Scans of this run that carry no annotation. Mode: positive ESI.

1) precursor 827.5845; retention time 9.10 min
**+++ over 25%** 827.5845
**+ up to 5%** 825.6256,825.5219,824.6420,823.6708,737.4928,671.5079,655.4572,551.5069,511.3627,507.3199,476.3797,441.3150,405.2141,367.3501,349.2531,331.2091,324.3031,311.2839,305.9408,305.2133,291.2101,282.2522,281.2420,281.2262,277.9246,248.1550,247.1488,234.1879,234.1417,233.1768,228.1998,199.1649,175.1249,117.0916,87.0409

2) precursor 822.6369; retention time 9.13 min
**+++ over 25%** 822.6315,309.2722,291.2120,253.2153,233.1741,227.2022,199.1678,175.1304,171.1346,117.0893,115.0733
**++ 5 to 25%** 819.6108,657.4812,599.4169,565.3919,465.3491,445.1184,425.3026,407.3010,371.0922,367.2726,349.2576,310.2796,291.7141,281.2453,274.2055,254.2206,231.1532,217.1805,204.1555,176.1350,163.1507,121.0990,108.0835,101.0959,99.0801

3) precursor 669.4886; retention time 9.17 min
**+++ over 25%** 669.4875
**++ 5 to 25%** 429.0914
**+ up to 5%** 667.5093,667.4376,667.3878,652.5378,594.5588,471.3159,469.3262,453.3588,447.2944,442.2009,441.2971,432.0869,413.2613,400.4097,374.0769,371.0919,361.0247,312.2545,311.2545,291.2220,283.2555,264.2723,234.1761,233.1753,226.0375,204.1302,198.1043,190.8914,167.0580,161.0951,115.0729,101.0949,99.0782,87.0405

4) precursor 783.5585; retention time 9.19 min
**+++ over 25%** 783.5597,663.4495,124.0862
**++ 5 to 25%** 780.6066,664.4583,607.4098,552.3208,551.3306,495.2682,453.2878,443.3731,439.2043,383.1375,350.2632,327.0786,307.1146,233.1744,123.0944,117.0865
**+ up to 5%** 779.6101,771.4122,677.4682,524.3958,521.4554,396.3851,395.2072,349.2744,328.0717,311.2814,243.2074,208.1352,194.9970,157.1213,143.1063,125.0836,87.0420

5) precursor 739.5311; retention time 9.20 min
**+++ over 25%** 739.5322
**++ 5 to 25%** 117.0890
**+ up to 5%** 737.8282,737.5995,591.3567,539.3566,504.1050,503.1146,499.4319,445.2491,429.0861,415.2971,379.2510,359.0265,357.0665,355.0692,321.1441,309.2828,306.2109,299.0554,283.0457,282.2493,281.0475,280.2551,275.1064,267.1530,257.2381,233.1730,200.1759,199.1686,176.1309,175.1343,172.1293,160.1349,115.0688,111.1184

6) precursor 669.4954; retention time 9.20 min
**+++ over 25%** 669.4906
**++ 5 to 25%** 667.5390,667.5062,667.4579,666.4419,649.6247,610.3997,605.3958,555.3384,487.2697,447.2983,430.0765,429.0921,413.2495,366.2573,361.0386,360.0260,355.0647,339.1404,322.2403,315.2220,307.1098,301.2896,299.0583,287.2739,283.2545,261.1634,255.2306,227.1458,223.0615,213.1609,203.1264,174.1174,169.0193,117.0901,115.1113

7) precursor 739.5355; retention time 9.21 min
**+++ over 25%** 739.5335
**++ 5 to 25%** 737.5496,504.1056,503.1079,299.0642,117.0895
**+ up to 5%** 737.6344,736.5722,665.6655,664.4346,505.1004,430.0863,359.0309,341.0209,316.1599,315.2901,300.0597,283.0222,281.0465,277.2124,276.1570,269.2131,255.1543,251.1832,251.0522,241.1053,233.1690,225.0405,221.1352,214.1321,195.1391,189.0747,175.1287,157.1210,101.0931,81.0279

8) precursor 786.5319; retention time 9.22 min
**+++ over 25%** 664.4506,663.4498,495.2626,124.0860
**++ 5 to 25%** 786.5297,784.5555,783.5764,783.5486,607.3891,551.3281,496.2633,440.2043,439.1983,383.1301,327.0809,251.0444,215.1665,125.0841,123.0918
**+ up to 5%** 609.3954,608.3856,328.0795,279.2362,253.1670,199.1702

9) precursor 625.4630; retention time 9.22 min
**+++ over 25%** 625.4659,622.0338
**++ 5 to 25%** 623.4973,623.0370,622.4137,457.9827,414.9560,395.9568,393.9702,367.1802,354.9288,317.9331,311.1349,283.2702,271.9330,257.2500,250.9865,230.9264,181.1245,141.1593,99.0462
**+ up to 5%** 622.4388,608.5424,603.4180,426.3207,403.3526,391.9722,367.2645,352.9496,351.9590,349.2542,313.2736,289.9412,267.9973,228.9796,199.1736

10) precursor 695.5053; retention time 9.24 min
**+++ over 25%** 695.5033
**++ 5 to 25%** 117.0882
**+ up to 5%** 693.5620,674.6669,596.4027,566.3539,524.3763,523.3936,441.2730,429.3099,429.2688,423.4406,421.2512,413.2587,377.2329,335.2619,322.2172,314.2789,283.2565,281.2119,271.2466,233.1654,232.1971,228.2063,227.1885,221.1358,198.1923,185.1100,175.1334,173.1104,171.1369,158.1291,157.0854,115.0679,97.0638,85.1020

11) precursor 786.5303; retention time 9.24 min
**+++ over 25%** 663.4475,124.0849
**++ 5 to 25%** 786.5322,665.4612,664.4568,607.3968,551.3279,496.2629,495.2680,439.2025,383.1437,349.2651,327.0724,175.1355,171.1295
**+ up to 5%** 552.3395,309.1182,279.2242,205.1203,184.1058,87.0414

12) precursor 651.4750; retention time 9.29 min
**+++ over 25%** 651.4827
**++ 5 to 25%** 648.5817,648.4443,443.2511,395.2426,349.2424,303.2305,294.0775,290.2356,283.2728,267.1638,251.1752,247.1626,231.1907,209.1271,175.1308,173.1539,171.1122,153.0925,119.0829,118.0937,117.0953,100.0868
**+ up to 5%** 649.6245,649.5070,648.5302,648.4886,631.6238,482.3758,426.3364,337.1087,238.9389,227.1201,225.1149

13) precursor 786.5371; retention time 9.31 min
**+++ over 25%** 664.4609,663.4504,607.3948,551.3188,495.2646,439.1974,124.0866
**++ 5 to 25%** 784.6546,782.6367,717.5138,611.5689,608.4029,563.3813,552.3326,522.4858,519.2055,496.2572,440.2083,412.2855,384.1394,383.1391,329.0799,327.1764,327.0795,319.1176,292.2252,271.1935,262.2168,256.2310,252.1996,251.0441,242.2181,191.1282,123.0851,99.0779,90.0632

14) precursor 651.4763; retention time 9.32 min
**+++ over 25%** 651.4745
**++ 5 to 25%** 649.4064,631.3607,523.3737,485.3566,411.3767,393.2134,352.2804,311.2992,307.1809,268.1557,266.1739,251.0466,245.2266,208.1242,203.1440,193.1329,175.1315,160.0659,155.1446,134.1015,101.0544
**+ up to 5%** 648.4316,611.9564,609.2436,483.3521,443.3205,411.3280,350.1226,337.1019,291.2066

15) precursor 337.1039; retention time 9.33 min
**+++ over 25%** 337.1080,321.3123,277.1447,221.1567,191.1782
**++ 5 to 25%** 335.2293,335.1883,335.1333,322.3091,320.3233,301.2875,282.2803,248.1285,212.1279

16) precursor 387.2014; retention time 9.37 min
**+++ over 25%** 387.1980,95.0833
**++ 5 to 25%** 385.3442,385.2929,385.2604,385.1917,370.2677,359.2440,342.1918,340.3441,281.2489,251.1601,183.0662,179.0998,177.0866,137.0584,109.0624

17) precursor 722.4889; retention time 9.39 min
**+++ over 25%** 664.4667,663.4482,607.3908,552.3243,551.3377,495.2606,439.2085,327.0735
**++ 5 to 25%** 719.5722,609.4017,608.8951,604.8120,551.2778,496.2752,492.5196,461.4657,440.2085,410.3733,383.1397,350.3500,329.1721,322.2811,311.2919,309.2753,307.3286,298.2716,297.2486,286.0471,283.2609,256.2349,255.2301,233.0341,231.1977,227.1967,168.0779,88.0468

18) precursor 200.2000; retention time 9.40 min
**+++ over 25%** 200.2000
**+ up to 5%** 183.0547

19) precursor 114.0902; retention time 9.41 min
**+++ over 25%** 114.0919,113.0696
**++ 5 to 25%** 114.0546
**+ up to 5%** 113.1692

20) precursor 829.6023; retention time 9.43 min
**+++ over 25%** 829.6001
**+ up to 5%** 827.6807,827.6200,826.6541,825.6565,809.5682,757.5013,629.4230,603.4188,592.3685,539.3962,533.3187,464.3262,457.3501,435.3212,407.3025,349.2671,310.2816,291.2053,267.2425,256.2351,255.2314,237.1533,233.1751,229.2095,228.2027,227.2030,205.1039,203.1326,175.1349,171.1406,159.1416,117.0880,115.0748,111.0798,101.0977

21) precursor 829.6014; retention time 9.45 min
**+++ over 25%** 829.5978
**++ 5 to 25%** 826.6532
**+ up to 5%** 827.6157,825.6172,808.6679,685.5485,684.9713,629.4487,601.3752,539.3257,530.3365,529.4165,435.2775,413.3217,412.2856,387.3057,359.2991,351.2059,337.2024,309.2740,285.2716,266.9928,262.2466,256.2312,255.2298,245.0500,227.1935,221.1305,217.1837,203.1259,199.1748,175.1315,173.1118,157.1241,101.0916,87.0418

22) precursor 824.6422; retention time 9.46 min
**+++ over 25%** 824.6471,283.2628,255.2307,227.2003
**++ 5 to 25%** 823.0297,697.5243,603.4856,431.3317,419.0385,323.2997,312.2974,305.1737,295.2544,291.2093,285.2675,284.2664,268.2340,256.2318,253.2130,239.1443,233.1746,228.1950,209.1091,200.1729,199.1665,198.1214,192.1855,166.0914,159.1344,145.0824,115.0728,112.0620
**+ up to 5%** 763.6454,465.3419,259.0277,194.1586

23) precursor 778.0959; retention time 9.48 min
**+++ over 25%** 693.9941,255.2320,227.1989
**++ 5 to 25%** 750.4892,736.0361,721.6261,716.5591,697.0021,695.9963,695.0052,561.9660,541.9499,513.9082,415.2841,409.9460,339.9445,327.9737,317.9353,311.2883,309.2827,298.0750,283.2614,279.9778,279.1969,256.2394,253.1388,245.9347,229.2051,228.2024,211.2065,211.0969,199.1669,175.1359,133.0838,117.0884,109.1006

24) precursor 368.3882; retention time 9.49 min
**+++ over 25%** 368.3876
**++ 5 to 25%** 366.1301,325.2861,320.1308,309.1304,297.1865,285.1417,279.1155,235.1259,225.1460,204.0441,97.0637
**+ up to 5%** 88.0762

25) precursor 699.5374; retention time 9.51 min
**+++ over 25%** 699.5327
**++ 5 to 25%** 697.5181,680.5988,471.3102,298.2738,283.2632,281.2393,280.2617,256.2361,130.0912,117.0899,115.1077,115.0749,96.0812
**+ up to 5%** 697.5687,697.4287,680.6339,660.5742,624.1085,582.4339,563.4232,553.3606,429.2842,395.3873,364.3173,359.2989,309.2913

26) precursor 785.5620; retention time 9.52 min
**+++ over 25%** 783.6519,783.6043,783.5632,782.6359,781.6346,663.4385,613.4356,552.5268,533.3745,445.2864,425.2651,379.1397,323.2898,263.1983,258.1928,257.2421,257.2120,256.2383,241.1375,231.0899,227.1946,215.1706,211.1691,185.0866,175.1451,175.1193,173.1117,157.1219,143.0348,133.0882,131.0380,123.0859,117.0908,99.0812
**++ 5 to 25%** 281.2462,124.0803

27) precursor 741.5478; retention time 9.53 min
**+++ over 25%** 741.5472
**++ 5 to 25%** 299.0630,255.2302
**+ up to 5%** 739.6034,739.5525,738.7408,738.5150,722.5303,675.6826,541.3755,505.1012,480.9597,455.2030,445.1252,439.3096,409.1855,370.1176,363.0187,360.2477,359.0286,356.2581,355.0684,349.2601,341.0180,333.2527,291.2158,253.1576,250.1678,243.1280,239.1001,231.2016,228.2055,183.0946,176.1320,175.1291,117.0929

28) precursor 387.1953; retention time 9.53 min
**+++ over 25%** 387.1927,385.2986,111.0448
**++ 5 to 25%** 385.0428,371.2678,341.3538,339.3424,308.1914,169.0886,99.0413

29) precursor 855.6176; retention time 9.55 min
**+++ over 25%** 855.6146
**++ 5 to 25%** 281.2441
**+ up to 5%** 853.2632,852.6862,852.5427,851.6498,851.5256,851.0660,823.5483,813.8551,737.4893,602.3921,601.3754,570.3509,556.3828,447.1431,447.1036,393.3048,367.2684,357.0679,356.0724,342.0158,338.1041,329.1576,319.2076,298.0904,255.2233,255.1176,235.2393,229.2032,228.2120,227.2035,219.2119,173.1559,163.1116,115.0773

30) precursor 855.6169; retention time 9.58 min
**+++ over 25%** 855.6166
**++ 5 to 25%** 853.7490,853.6464,853.5686,853.2385,852.5330,851.7202,840.5929,820.2047,810.0101,700.4656,696.6474,656.4509,632.4037,395.3999,372.1127,355.0768,319.1369,313.2773,285.0156,283.2509,282.2581,281.2458,266.9915,234.1885,233.1627,232.2043,203.1324,201.1808,175.1315,165.1147,135.1158,115.1118,111.1085,101.0950,87.0421

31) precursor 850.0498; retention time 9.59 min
**+++ over 25%** 850.0443,808.0032
**++ 5 to 25%** 809.0057,675.9860,655.9648,583.9839,281.2456,117.0906,87.0410
**+ up to 5%** 847.6246,543.9576,246.9200,175.1293

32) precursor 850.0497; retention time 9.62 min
**+++ over 25%** 850.0531,809.0078,808.0014
**++ 5 to 25%** 675.9799,655.9653,583.9710,563.9730,543.9659,454.9351,371.1001,310.2872,299.0713,291.2123,282.2517,281.2402,255.2317,248.9214,233.1698,227.1973,87.0421
**+ up to 5%** 538.9833,523.9764,451.9790,440.0058,431.9535,359.9478,347.2575,311.2903,299.9397,272.1280,219.2065,194.0005,117.0859,116.0749

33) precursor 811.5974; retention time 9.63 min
**+++ over 25%** 811.5906
**++ 5 to 25%** 557.3811,511.3391,503.0964,445.2709,355.0736,305.2054,299.0683,241.2145,229.1442,228.1999,221.1582,177.1188,175.1378,157.1202,117.0898,115.1066
**+ up to 5%** 763.5667,679.4398,600.4617,581.2956,560.1184,559.3588,513.5018,505.3527,435.3773,383.2574,372.2450,357.1880,323.3030,307.2644,281.0592,239.0941,203.1209,189.0836,173.1472

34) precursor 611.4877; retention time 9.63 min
**+++ over 25%** 611.4814
**++ 5 to 25%** 300.2703,299.0605,249.1806,228.2022,196.1074,101.0621
**+ up to 5%** 609.4681,609.4532,603.4257,592.5578,591.5244,569.3970,551.2350,453.2043,383.2820,370.3541,339.2997,327.3434,324.3351,311.2426,298.2983,297.0783,291.1467,289.1527,270.2390,259.1505,255.2317,224.0677,213.1450,166.0356

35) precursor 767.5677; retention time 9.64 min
**+++ over 25%** 767.5683
**+ up to 5%** 765.5882,764.6964,763.6104,752.6010,661.4323,627.4483,583.3575,523.3807,514.4921,495.4277,472.3854,412.3645,397.2299,395.4003,385.2454,349.2630,310.2890,304.1839,291.2132,283.2684,281.2448,262.2544,241.2163,233.1767,224.1426,213.1120,197.1172,187.1406,176.1466,175.1331,162.1321,160.1461,117.0898,113.0640,101.0954

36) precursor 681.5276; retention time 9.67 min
**+++ over 25%** 681.5229
**++ 5 to 25%** 679.5012
**+ up to 5%** 679.5568,679.4192,678.4119,661.6483,660.5889,631.3741,625.4056,597.9504,569.3273,527.5208,513.2627,487.3681,457.2243,453.3105,422.3866,407.3612,391.2344,377.2581,365.2496,339.1769,337.1112,327.2945,309.2727,307.2788,282.2450,281.2475,244.9304,241.1400,233.1784,173.1174,146.0870,133.0919,117.0906,101.0918

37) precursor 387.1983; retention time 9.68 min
**+++ over 25%** 387.1985
**++ 5 to 25%** 385.3293,385.2575,341.1937,328.0883,311.2145,209.1181,183.0574,167.0602

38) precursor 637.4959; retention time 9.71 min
**+++ over 25%** 637.4991
**++ 5 to 25%** 132.1011
**+ up to 5%** 635.4979,635.3809,634.5309,634.4120,619.7271,619.6327,618.6073,617.5032,444.2990,376.1755,341.1780,313.1618,299.2944,281.2463,271.1464,265.2481,254.2173,250.2575,236.2275,231.1189,197.0071,177.1195,147.0782,120.0835,110.1032,105.0659

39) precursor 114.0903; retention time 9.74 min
**+++ over 25%** 114.0896
**++ 5 to 25%** 86.0592

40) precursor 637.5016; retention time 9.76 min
**+++ over 25%** 637.5007
**++ 5 to 25%** 635.5281,635.4853,587.3323,571.3553,383.2694,295.1779,285.1719,265.1618,242.2109,241.1607,236.2443,233.1719,219.2176,193.0798,173.1560,124.0837,117.0912,101.0658
**+ up to 5%** 633.8935,577.4880,379.2799,368.3847,314.1498,312.2921,295.1136,285.2708,237.0749,161.0671,125.9641

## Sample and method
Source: Homo sapiens
MS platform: maXis
Preparation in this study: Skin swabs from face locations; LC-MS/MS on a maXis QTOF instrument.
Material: facial skin swab
Time: day 1, 4 hours after first use
Treatment: Colgate facial cleanser
Data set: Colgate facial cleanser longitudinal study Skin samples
